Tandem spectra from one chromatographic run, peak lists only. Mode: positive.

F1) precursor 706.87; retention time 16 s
# dominant [over 40%]
593.361	688.406	592.373	662.389
# intermediate [10 to 40%]
594.347	687.401	661.388	689.415	663.397	676.345	575.278	591.368
# minor [up to 10%]
607.295	547.347

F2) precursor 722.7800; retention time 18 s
# dominant [over 40%]
609.301	704.352	608.322	678.367
# intermediate [10 to 40%]
703.376	677.351	610.285	705.361	679.341	591.232	607.315
# minor [up to 10%]
692.321	660.358	563.307

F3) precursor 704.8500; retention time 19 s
# dominant [over 40%]
591.305
# intermediate [10 to 40%]
660.372	686.358	592.343	593.340	687.379	661.406	688.384	573.282
# minor [up to 10%]
545.345	674.368	642.356	607.259	574.272

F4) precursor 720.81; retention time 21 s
# dominant [over 40%]
607.278	702.356	676.324	609.312
# intermediate [10 to 40%]
608.310	703.363	704.335	677.334	589.215
# minor [up to 10%]
690.365	658.299	561.271	457.135	678.339

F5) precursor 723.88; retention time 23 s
# dominant [over 40%]
609.302	704.351	678.354
# intermediate [10 to 40%]
610.284	705.370	679.348	591.251	611.316
# minor [up to 10%]
692.399	706.370	563.314	660.321	680.350	457.162

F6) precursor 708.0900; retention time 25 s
# dominant [over 40%]
593.372	688.367	662.407
# intermediate [10 to 40%]
594.362	689.358	663.438	575.302	595.342	690.373	607.305	609.344
# minor [up to 10%]
676.314	664.373	547.360

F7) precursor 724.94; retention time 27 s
# dominant [over 40%]
610.294	705.349	679.318	611.311
# intermediate [10 to 40%]
706.336	609.338	680.315	592.289	693.365
# minor [up to 10%]
612.310	694.375	681.299	707.372	678.316

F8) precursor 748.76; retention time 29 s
# dominant [over 40%]
635.296	730.356	704.317
# intermediate [10 to 40%]
636.305	731.385	705.343	617.273	718.335
# minor [up to 10%]
686.409	589.323	457.171	647.289	634.317	687.409

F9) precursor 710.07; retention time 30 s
# dominant [over 40%]
690.345	664.329	595.330	609.289
# intermediate [10 to 40%]
691.370	678.351	665.358	692.358	594.375	610.293	596.382	591.258	577.268
# minor [up to 10%]
679.371

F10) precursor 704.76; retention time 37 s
# dominant [over 40%]
591.331	686.363	660.333
# intermediate [10 to 40%]
592.338	593.363	687.383	661.341	573.296
# minor [up to 10%]
674.329	563.444	545.316	688.410	642.371	675.327

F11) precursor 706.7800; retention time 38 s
# dominant [over 40%]
593.368	688.393	662.404
# intermediate [10 to 40%]
592.420	594.372	687.397	661.398	689.406	663.417	575.311
# minor [up to 10%]
591.432	676.358	547.366	607.308

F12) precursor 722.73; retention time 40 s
# dominant [over 40%]
609.324	704.347	678.365
# intermediate [10 to 40%]
608.289	610.301	703.343	677.382	705.376	679.354	591.300
# minor [up to 10%]
692.377	660.353	607.318	563.352

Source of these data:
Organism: Serratia ficaria
MS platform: LTQ FT
Study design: A survey of about 40 microbial strains from around the world, each sampled directly from the culture by real-time flow-probe mass spectrometry. The runs differ mainly by species and strain, with no treatment design.
Preparation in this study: Microbial colonies sampled directly with a Prosolia flow-probe liquid microjunction surface sampling; MS1 acquisition on LTQ FT.
Material: microbial culture
Method: flow-probe liquid microjunction sampling, LTQ FT, MS1
Project: 40 Microbial Strains Worldwide Real-Time Metabolomics Using Flow-Probe Raw Thermo Files
Repository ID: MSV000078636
